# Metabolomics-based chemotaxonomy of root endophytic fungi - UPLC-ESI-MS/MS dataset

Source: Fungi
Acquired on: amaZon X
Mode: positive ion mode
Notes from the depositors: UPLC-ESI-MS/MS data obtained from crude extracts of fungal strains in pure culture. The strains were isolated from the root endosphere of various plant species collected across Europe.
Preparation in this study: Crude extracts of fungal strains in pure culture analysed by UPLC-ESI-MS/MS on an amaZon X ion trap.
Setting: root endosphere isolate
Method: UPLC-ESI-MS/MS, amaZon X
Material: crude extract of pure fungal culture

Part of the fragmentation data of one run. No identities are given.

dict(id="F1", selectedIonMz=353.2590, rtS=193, peaks={214.9693: 100.0, 284.9981: 81.2, 165.0270: 70.0, 216.9436: 29.5, 321.0305: 24.6, 287.0818: 18.3, 286.0483: 14.4, 215.9945: 13.9, 334.0789: 9.4, 307.1704: 7.0, 324.0234: 6.7, 248.0361: 6.7, 335.1166: 5.6, 336.0276: 5.5, 166.0972: 5.1, 322.0533: 4.9, 322.9724: 4.5, 238.2857: 4.5, 189.0926: 4.4, 333.0225: 4.2, 325.0556: 4.0, 306.9216: 3.5})

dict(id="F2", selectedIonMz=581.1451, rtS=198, peaks={302.0327: 100.0, 272.0571: 24.4, 303.0515: 12.4, 271.0045: 10.5, 254.0740: 9.6, 199.0498: 5.6, 213.0331: 3.3, 270.0005: 3.3})

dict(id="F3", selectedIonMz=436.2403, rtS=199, peaks={325.0253: 100.0, 326.0171: 35.4, 377.9930: 27.4, 320.0124: 24.1, 410.0257: 17.1, 418.0787: 15.2, 375.9875: 14.4, 419.0512: 12.4, 408.0620: 11.9, 157.0670: 8.9, 380.1213: 8.4, 339.1679: 8.3, 288.2425: 7.7, 365.9733: 7.6, 429.9922: 7.6, 381.9978: 7.5, 390.8894: 7.4, 321.9670: 6.6, 420.0347: 6.5, 417.0601: 6.3, 371.8677: 5.8, 148.9321: 5.7})

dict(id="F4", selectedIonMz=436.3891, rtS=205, peaks={420.0846: 100.0, 324.9547: 48.4, 408.0109: 36.9, 326.0344: 29.6, 378.0240: 28.1, 418.0316: 23.2, 418.9986: 23.1, 157.0471: 23.1, 410.0440: 22.9, 391.0698: 21.3, 303.0767: 19.1, 379.0379: 17.5, 392.0426: 16.7, 398.1074: 16.5, 413.9762: 15.8, 407.1715: 15.4, 321.8999: 15.0, 362.1091: 14.9, 373.8984: 14.7, 417.1143: 14.1, 383.7092: 12.8, 405.0281: 12.7})

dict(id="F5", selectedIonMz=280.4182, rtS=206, peaks={179.0365: 100.0, 205.1002: 97.1, 208.0778: 94.6, 187.0642: 83.4, 202.0978: 82.2, 161.0853: 77.1, 263.1126: 67.2, 177.0917: 66.6, 262.1121: 55.4, 261.0883: 53.0, 231.1087: 50.5, 217.1003: 49.7, 220.0427: 49.0, 180.0883: 47.3, 191.0777: 46.2, 245.0803: 43.4, 261.2782: 43.0, 264.0774: 40.1, 219.0294: 34.5, 220.9019: 34.3, 163.0823: 31.6, 233.0575: 31.5})

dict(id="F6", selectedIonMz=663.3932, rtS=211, peaks={607.2775: 100.0, 551.2550: 65.9, 608.3221: 38.8, 552.2465: 25.6, 495.1890: 10.1, 607.9503: 8.7, 496.2448: 6.5, 616.0012: 6.1, 641.7266: 5.7, 617.0475: 5.2, 632.1470: 4.7, 553.3197: 4.6, 600.0463: 4.2, 552.6030: 4.1, 643.9292: 3.9, 617.8585: 3.7, 597.9562: 3.6, 640.2755: 3.5, 617.4620: 3.4, 621.2132: 3.4, 647.2921: 3.2, 645.0284: 3.0})

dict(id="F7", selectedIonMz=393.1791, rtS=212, peaks={268.1675: 100.0, 375.0756: 70.5, 269.1277: 64.2, 300.0685: 59.4, 376.2052: 42.3, 352.0723: 42.1, 380.0157: 40.8, 373.1270: 39.8, 347.9515: 38.5, 271.1462: 35.9, 351.0259: 33.9, 339.9600: 27.2, 301.0333: 25.9, 215.9995: 25.0, 323.9428: 25.0, 377.8746: 23.6, 333.2505: 22.5, 119.1540: 22.2, 261.1674: 21.9, 267.1779: 21.0, 319.1481: 21.0, 369.0247: 20.7})

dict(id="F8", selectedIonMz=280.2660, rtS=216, peaks={161.0826: 100.0, 208.0865: 78.1, 205.0796: 48.3, 187.0512: 32.6, 192.0232: 32.4, 177.0536: 27.4, 202.0604: 24.2, 133.1048: 22.7, 179.0936: 17.7, 162.0895: 16.1, 262.0909: 13.0, 186.0981: 12.0, 178.0975: 11.6, 248.0320: 11.1, 220.0580: 10.2, 261.1003: 9.4, 143.1228: 9.1, 163.0726: 8.8, 131.0905: 8.4, 176.0753: 8.3, 159.0683: 8.2, 209.0677: 7.6})

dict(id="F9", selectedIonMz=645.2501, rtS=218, peaks={334.0589: 100.0, 302.0451: 17.8, 272.0344: 15.5, 335.0598: 13.7, 333.1566: 6.6, 628.0577: 4.7, 271.0212: 3.7, 273.0919: 3.4, 548.9673: 3.0})

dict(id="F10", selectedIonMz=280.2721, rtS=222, peaks={208.0544: 100.0, 161.0314: 57.5, 205.0738: 44.3, 202.0829: 29.6, 192.0421: 25.7, 177.0413: 25.0, 220.0980: 22.4, 176.1529: 20.2, 209.1024: 19.2, 178.1162: 18.6, 163.0092: 18.6, 159.0934: 15.6, 180.0494: 15.5, 174.0731: 15.1, 248.0138: 14.9, 261.1384: 14.7, 133.0789: 14.1, 137.0423: 14.0, 186.9623: 13.4, 243.1180: 13.1, 187.1139: 12.6, 149.1309: 12.3})

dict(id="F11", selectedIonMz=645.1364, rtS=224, peaks={333.9857: 100.0, 626.0743: 77.9, 598.8069: 62.7, 627.8993: 54.7, 333.0799: 52.3, 626.8990: 47.4, 597.8383: 43.4, 609.5226: 42.3, 497.2093: 41.1, 335.0505: 40.1, 600.0381: 40.0, 502.4284: 39.7, 255.1110: 39.1, 600.8355: 37.8, 630.0547: 35.9, 550.9597: 35.0, 566.1382: 34.1, 582.9637: 33.8, 597.4928: 31.7, 590.2758: 30.4, 615.4243: 29.9, 229.0848: 29.8})

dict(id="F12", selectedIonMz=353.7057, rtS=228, peaks={214.9835: 100.0, 165.0555: 57.5, 285.0066: 56.2, 217.0108: 25.9, 321.0194: 22.6, 287.0194: 13.7, 336.1716: 9.2, 215.9699: 8.8, 334.0251: 8.2, 286.0211: 7.3, 248.0092: 6.0, 268.9613: 5.8, 319.2271: 5.4, 307.0984: 4.8, 289.0613: 4.6, 166.0859: 4.6, 311.0392: 4.2, 133.1259: 3.9, 334.9805: 3.9, 307.8680: 3.7, 317.0219: 3.5, 292.9620: 3.3})
